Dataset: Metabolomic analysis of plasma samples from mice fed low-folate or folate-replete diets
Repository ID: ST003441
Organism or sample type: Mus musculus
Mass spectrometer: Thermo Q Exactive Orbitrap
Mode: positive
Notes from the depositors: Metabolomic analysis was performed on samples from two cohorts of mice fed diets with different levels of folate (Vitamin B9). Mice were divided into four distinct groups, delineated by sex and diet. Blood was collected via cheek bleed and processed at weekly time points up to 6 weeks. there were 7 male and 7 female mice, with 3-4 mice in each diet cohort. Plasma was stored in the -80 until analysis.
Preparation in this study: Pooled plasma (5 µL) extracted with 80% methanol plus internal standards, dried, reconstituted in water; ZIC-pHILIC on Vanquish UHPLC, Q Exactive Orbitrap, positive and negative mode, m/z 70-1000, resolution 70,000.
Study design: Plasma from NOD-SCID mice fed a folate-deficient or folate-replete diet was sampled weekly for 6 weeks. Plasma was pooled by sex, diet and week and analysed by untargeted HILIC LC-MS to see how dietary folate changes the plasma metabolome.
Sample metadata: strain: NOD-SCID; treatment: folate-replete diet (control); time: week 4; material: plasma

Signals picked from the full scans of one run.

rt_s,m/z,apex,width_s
165,793.592,1.4e5,13
165,747.573,1.2e5,11
165,92.844,1.1e5,31
165,157.097,9.7e4,11
165,277.199,9.5e4,14
166,158.045,9.9e5,32
166,769.556,1.4e5,49
166,304.211,1.4e5,21
166,764.597,1.3e5,19
167,85.065,3.0e5,9
167,203.176,2.1e5,19
167,186.076,2.0e5,35
167,253.191,1.5e5,13
167,125.107,1.5e5,27
167,298.097,1.5e5,13
167,136.100,1.4e5,15
167,478.329,1.1e5,12
167,127.087,9.3e4,21
169,202.172,7.4e5,19
169,202.193,3.1e5,21
169,246.187,2.0e5,14
169,202.164,1.9e5,15
169,123.117,1.7e5,21
169,616.176,1.3e5,11
169,181.086,9.4e4,12
170,102.091,7.7e5,20
170,116.071,4.1e5,39
170,275.048,2.3e5,17
170,131.070,1.8e5,13
170,139.087,1.6e5,15
170,864.575,1.4e5,38
170,184.133,1.3e5,17
170,86.096,1.1e5,9
170,405.200,9.8e4,7
171,84.508,6.4e5,5
171,85.065,3.3e5,8
171,353.207,1.4e5,20
171,89.842,1.4e5,52
171,226.107,1.2e5,15
171,297.160,9.2e4,14
171,139.112,8.4e4,9
172,162.076,8.5e5,32
172,88.039,1.2e5,22
172,799.668,9.9e4,9
172,860.545,9.6e4,12
172,122.060,8.0e4,9
173,175.087,4.5e5,27
173,226.068,4.0e5,17
173,181.097,3.3e5,21
173,208.154,2.9e5,35
173,87.287,1.8e5,15
173,155.070,1.4e5,37
173,163.075,1.2e5,136
173,129.066,1.1e5,9
175,245.095,4.0e5,19
175,203.178,3.7e5,18
175,173.081,3.6e5,39
175,157.170,3.6e5,31
175,837.548,1.6e5,40
175,366.210,1.2e5,11
175,284.295,9.5e4,25
176,217.107,7.2e5,40
176,155.082,2.2e5,18
176,83.049,2.1e5,20
176,634.340,1.8e5,33
176,202.212,1.5e5,11
176,225.069,1.2e5,14
176,186.149,1.2e5,15
176,152.082,1.1e5,113
176,271.166,9.9e4,19
176,158.060,8.7e4,24
176,237.123,8.0e4,24
177,114.091,1.0e6,52
177,118.065,3.6e5,25
177,202.103,3.4e5,19
177,163.133,1.7e5,73
177,146.060,1.1e5,17
178,189.113,5.1e5,261
178,206.175,3.7e5,19
178,235.118,3.6e5,20
178,621.564,2.5e5,30
178,804.069,1.4e5,36
178,314.180,1.0e5,14
179,130.065,6.2e5,33
179,402.212,6.0e5,11
179,123.051,5.0e5,11
179,144.066,4.6e5,25
179,251.103,2.9e5,25
179,123.019,2.9e5,11
179,204.069,2.6e5,24
179,181.061,1.7e5,15
179,192.131,1.6e5,39
179,413.213,1.3e5,47
179,163.098,9.7e4,11
179,193.159,9.5e4,106
179,137.096,8.1e4,17
180,124.052,6.1e5,12
180,180.066,4.3e5,17
180,840.399,1.9e5,42
180,242.223,1.8e5,59
180,264.123,1.6e5,26
180,190.098,1.3e5,136
180,173.117,1.2e5,60
180,745.557,1.1e5,23
180,791.622,1.1e5,15
180,775.391,9.1e4,15
180,87.623,9.1e4,12
180,79.021,7.9e4,8
182,127.050,6.0e5,17
182,105.033,3.1e5,20
182,80.049,2.4e5,11
182,225.110,1.8e5,18
182,92.082,1.3e5,13
182,174.058,7.7e4,9
183,175.048,2.1e5,9
183,164.082,1.6e5,11
183,79.041,1.6e5,11
183,157.097,1.3e5,54
183,812.673,1.2e5,64
183,211.169,9.5e4,8
183,420.332,8.7e4,48
184,95.060,9.3e5,76
184,177.066,6.0e5,11
184,192.069,3.0e5,21
184,204.187,1.4e5,10
184,200.084,1.4e5,15
184,280.154,1.2e5,21
184,764.520,1.2e5,102
184,258.170,1.1e5,12
184,176.038,1.0e5,9
184,171.076,9.8e4,12
184,185.117,9.8e4,15
184,97.076,9.3e4,14
185,112.076,2.3e5,21
185,796.524,2.0e5,49
185,92.639,1.6e5,27
185,123.063,1.5e5,9
185,172.153,1.3e5,81
185,92.602,1.3e5,15
185,792.587,1.2e5,26
185,275.106,1.1e5,24
185,203.110,9.2e4,17
185,119.086,8.8e4,9
185,135.055,8.8e4,11
186,86.060,6.6e5,18
186,150.058,5.0e5,12
186,836.411,4.0e5,15
186,167.107,2.6e5,30
186,840.732,2.2e5,19
186,758.639,1.9e5,86
186,271.319,1.6e5,63
186,804.403,1.5e5,19
186,621.814,1.4e5,7
186,97.040,1.2e5,42
186,860.614,9.1e4,11
186,730.537,8.4e4,21
188,104.071,5.5e5,115
188,842.735,2.8e5,11
188,430.380,2.0e5,21
188,212.081,1.7e5,54
188,212.178,1.7e5,21
188,92.083,1.6e5,36
188,798.597,1.5e5,36
188,233.113,1.5e5,54
188,787.663,1.5e5,17
188,107.070,1.3e5,12
188,140.034,1.1e5,21
188,283.282,1.0e5,11
188,548.372,9.7e4,19
188,168.066,8.4e4,8
188,92.120,8.2e4,5
188,162.055,7.2e4,7
189,201.102,5.6e5,17
189,212.106,3.6e5,88
189,159.092,3.0e5,18
189,122.060,2.4e5,17
189,125.096,2.2e5,24
189,423.183,2.1e5,84
189,212.016,1.4e5,12
189,176.118,1.1e5,14
189,824.615,9.6e4,36
189,179.104,8.7e4,12
189,214.086,8.0e4,12
189,92.822,7.6e4,8
190,239.175,4.7e5,21
190,188.071,4.4e5,19
190,205.097,2.8e5,17
190,228.232,2.6e5,35
190,136.087,2.0e5,27
190,220.108,1.6e5,17
190,140.118,1.6e5,153
190,87.286,1.4e5,6
190,135.081,1.2e5,27
190,138.103,1.1e5,10
190,371.315,1.1e5,14
190,380.173,1.0e5,40
190,142.098,9.6e4,17
191,836.076,6.7e5,66
191,229.097,2.7e5,20
191,126.055,1.5e5,27
191,138.055,1.0e5,15
191,232.118,9.9e4,71
191,114.066,8.0e4,38
191,824.555,7.7e4,30
192,270.315,6.6e5,71
192,192.087,4.4e5,12
192,188.128,3.7e5,27
192,272.186,1.7e5,30
192,202.050,1.6e5,15
192,103.087,1.4e5,6
192,203.058,1.1e5,8
192,837.547,1.0e5,44
194,154.086,6.3e5,14
194,223.118,1.4e5,33
194,87.286,1.2e5,13
194,636.555,9.7e4,17
194,795.607,9.5e4,10
194,775.602,9.0e4,12
194,92.676,8.8e4,19
194,132.102,7.5e4,15
195,85.076,5.6e5,10
195,124.112,3.0e5,31
195,758.510,1.2e5,15
195,934.461,1.2e5,20
195,212.078,9.1e4,27
196,250.093,2.5e5,14
196,171.121,1.5e5,25
196,190.086,1.1e5,10
196,115.095,8.1e4,13
197,208.191,1.2e5,43
197,212.128,1.1e5,7
197,140.071,9.1e4,17
197,445.165,8.8e4,48
197,841.401,8.5e4,13
197,297.160,8.3e4,13
197,155.090,8.1e4,7
198,142.123,4.9e5,31
198,253.128,1.7e5,25
198,184.170,1.3e5,37
198,153.055,1.2e5,15
198,229.119,1.1e5,83
198,169.097,9.2e4,20
198,872.768,8.4e4,7
198,215.103,7.6e4,14
198,195.088,7.4e4,8
199,128.071,5.1e5,27
199,153.091,2.2e5,25
199,242.284,1.9e5,56
199,836.745,1.5e5,47
199,147.984,1.4e5,30
199,282.191,1.1e5,23
199,190.071,1.0e5,18
199,251.000,1.0e5,10
199,148.043,9.7e4,17
199,815.695,8.9e4,12
199,168.113,7.5e4,8
201,146.081,1.7e5,29
201,212.109,1.6e5,31
201,249.185,9.6e4,55
201,896.768,7.8e4,12
202,188.092,2.0e5,32
202,393.290,9.9e4,24
202,766.572,9.9e4,36
202,331.002,8.9e4,18
202,391.157,8.9e4,25
202,87.622,7.5e4,27
203,140.082,2.7e5,18
203,122.071,2.2e5,7
203,109.076,1.4e5,30
203,87.287,1.3e5,22
203,84.056,1.3e5,13
203,76.039,1.2e5,12
203,115.087,1.1e5,7
203,154.098,9.9e4,16
204,98.071,4.4e5,6
204,244.154,2.6e5,23
204,178.053,2.5e5,17
204,830.411,1.3e5,23
204,163.098,1.1e5,8
204,208.108,1.0e5,32
204,186.113,9.5e4,32
204,816.640,9.3e4,14
204,168.102,9.3e4,11
204,171.076,9.0e4,6
204,228.123,8.4e4,11
204,176.038,8.3e4,18
204,139.075,8.2e4,25
204,165.102,7.6e4,12
205,167.082,3.2e5,23
205,864.575,1.3e5,23
205,100.112,8.0e4,26
207,400.244,3.6e5,191
207,149.071,1.5e5,26
207,860.614,1.0e5,8
207,204.066,8.7e4,5
207,183.102,8.4e4,17
208,453.239,1.7e5,29
208,336.193,1.1e5,32
208,769.591,9.5e4,17
208,92.601,9.1e4,20
208,203.139,7.7e4,12
209,160.133,6.5e5,23
209,758.624,1.3e5,16
210,263.102,2.2e5,26
210,211.144,1.9e5,26
210,331.150,1.9e5,33
210,212.013,1.7e5,128
210,279.134,1.7e5,39
210,90.177,1.3e5,8
210,843.404,9.5e4,7
210,92.676,8.2e4,11
210,87.623,7.5e4,29
211,185.092,8.5e5,19
211,233.092,5.7e5,19
211,127.039,3.6e5,16
211,243.149,1.0e5,20
211,166.086,7.8e4,8
211,212.165,7.1e4,10
213,114.128,3.1e5,19
213,209.129,1.1e5,29
213,181.134,9.7e4,19
213,137.096,9.3e4,23
213,182.085,8.5e4,8
213,151.112,7.1e4,13
214,103.087,4.3e5,7
214,141.004,1.5e5,18
214,81.045,1.1e5,119
214,251.000,9.8e4,13
215,365.207,4.5e5,207
215,112.051,2.7e5,20
215,87.175,2.3e5,7
215,89.729,1.4e5,39
215,175.090,1.1e5,63
215,256.263,8.9e4,33
215,636.555,8.6e4,25
216,154.061,8.2e5,19
216,219.195,1.3e5,180
216,232.166,1.1e5,7
216,253.118,1.1e5,10
216,92.732,1.1e5,19
216,80.049,1.0e5,10
216,109.032,9.3e4,7
216,287.160,8.9e4,31
216,232.139,8.0e4,18
216,714.617,7.7e4,22
216,120.081,7.2e4,31
217,142.086,3.4e5,22
217,775.391,8.3e4,7
217,906.598,7.9e4,10
219,286.103,3.1e5,17
219,377.145,2.7e5,24
219,85.028,1.5e5,19
219,447.347,1.2e5,94
219,141.066,1.2e5,32
219,169.086,9.4e4,17
220,240.102,3.5e5,22
220,195.077,2.7e5,23
220,841.067,1.7e5,41
220,215.103,1.0e5,42
220,804.737,9.9e4,25
221,212.085,4.6e5,126
221,121.040,3.3e5,17
221,120.044,3.2e5,14
221,113.071,2.3e5,25
221,205.118,1.4e5,14
221,804.069,1.3e5,10
221,113.035,1.2e5,14
221,792.588,9.5e4,39
221,283.165,9.5e4,29
221,98.984,9.2e4,28
221,796.617,8.1e4,16
221,280.163,7.8e4,7
221,128.107,7.3e4,13
222,98.071,4.2e5,17
222,110.071,2.9e5,6
222,452.737,2.5e5,44
222,101.071,2.5e5,6
222,151.061,2.4e5,10
222,87.175,2.3e5,7
222,125.082,2.2e5,13
222,137.082,1.9e5,12
222,212.176,1.7e5,20
222,138.103,1.5e5,19
222,250.988,1.3e5,87
222,841.401,1.1e5,16
222,84.056,1.0e5,30
222,283.104,9.0e4,11
222,898.783,8.5e4,8
222,134.071,8.1e4,11
222,257.165,7.5e4,28
223,112.087,9.8e5,126
223,166.098,7.3e5,303
223,103.087,5.8e5,7
223,151.098,3.1e5,7
223,122.071,2.6e5,7
223,245.149,2.3e5,50
223,128.082,2.1e5,12
223,204.123,1.3e5,48
223,856.580,1.2e5,58
223,267.171,9.9e4,27
